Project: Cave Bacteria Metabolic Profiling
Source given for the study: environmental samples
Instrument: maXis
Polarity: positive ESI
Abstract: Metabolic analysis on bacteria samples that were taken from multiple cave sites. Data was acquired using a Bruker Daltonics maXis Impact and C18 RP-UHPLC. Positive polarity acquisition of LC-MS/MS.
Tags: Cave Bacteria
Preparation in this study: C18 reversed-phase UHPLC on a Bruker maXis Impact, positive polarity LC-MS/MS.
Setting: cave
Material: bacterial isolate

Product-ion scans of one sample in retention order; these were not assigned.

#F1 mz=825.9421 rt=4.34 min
197.125:22.69; 199.104:30.08; 227.098:40.06; 230.109:37.16; 296.190:31.45;
331.154:19.20; 344.174:100.00; 583.312:47.71; 707.392:18.09; 725.403:34.23

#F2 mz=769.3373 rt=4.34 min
215.133:3.78; 226.114:5.50; 229.149:4.92; 230.109:3.89; 245.122:4.26;
263.131:5.76; 626.278:4.18; 672.284:8.56; 673.285:4.21; 769.336:100.00

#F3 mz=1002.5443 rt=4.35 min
136.074:14.98; 217.130:12.68; 229.148:37.45; 286.171:13.93; 383.220:100.00;
384.222:27.49; 627.334:45.09; 628.340:21.50; 790.392:15.54; 1002.543:43.65

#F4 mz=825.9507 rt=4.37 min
197.126:32.84; 199.104:21.00; 227.099:38.87; 229.116:22.63; 230.112:34.55;
296.194:28.61; 344.178:100.00; 583.317:54.83; 584.321:21.57; 725.408:31.67

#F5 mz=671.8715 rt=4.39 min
120.081:10.69; 169.133:76.17; 170.135:12.98; 197.128:100.00; 229.153:17.55;
296.196:46.04; 297.198:15.95; 344.179:13.15; 395.264:16.59; 474.745:12.37

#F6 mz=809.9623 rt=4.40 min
200.138:8.47; 215.136:7.78; 229.155:5.63; 263.138:41.04; 264.139:6.79;
360.190:100.00; 361.194:21.31; 362.197:4.75; 537.302:5.32; 638.350:7.50

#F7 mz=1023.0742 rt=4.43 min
263.138:22.64; 340.161:6.73; 360.190:100.00; 361.193:22.03; 362.196:4.08;
453.244:6.99; 459.259:8.36; 638.347:6.36; 653.357:12.37; 654.364:4.94

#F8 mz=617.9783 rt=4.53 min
110.071:33.98; 120.080:41.24; 244.127:100.00; 245.128:24.54; 266.121:42.99;
278.148:31.10; 296.159:24.72; 341.179:83.06; 342.179:25.66; 363.170:34.99

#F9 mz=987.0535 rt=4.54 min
245.111:100.00; 246.112:11.92; 342.177:16.26; 373.169:9.30; 455.261:11.40;
472.286:8.51; 583.314:31.67; 584.320:9.97; 827.421:15.65; 828.421:11.25

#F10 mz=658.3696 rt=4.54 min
120.080:56.49; 147.075:39.45; 211.143:32.64; 244.127:89.50; 245.112:94.63;
269.101:36.33; 278.146:39.16; 341.178:100.00; 342.178:33.06; 583.317:39.89

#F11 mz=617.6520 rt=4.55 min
183.149:25.68; 195.115:23.38; 211.143:24.85; 244.129:100.00; 245.133:24.90;
266.124:31.13; 278.150:23.33; 341.182:63.77; 342.183:26.61; 419.715:23.88

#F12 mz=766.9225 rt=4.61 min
169.134:53.37; 227.103:47.53; 310.140:39.99; 342.182:26.68; 344.182:100.00;
381.212:60.06; 409.208:95.95; 410.210:27.73; 508.276:56.10; 583.324:69.87
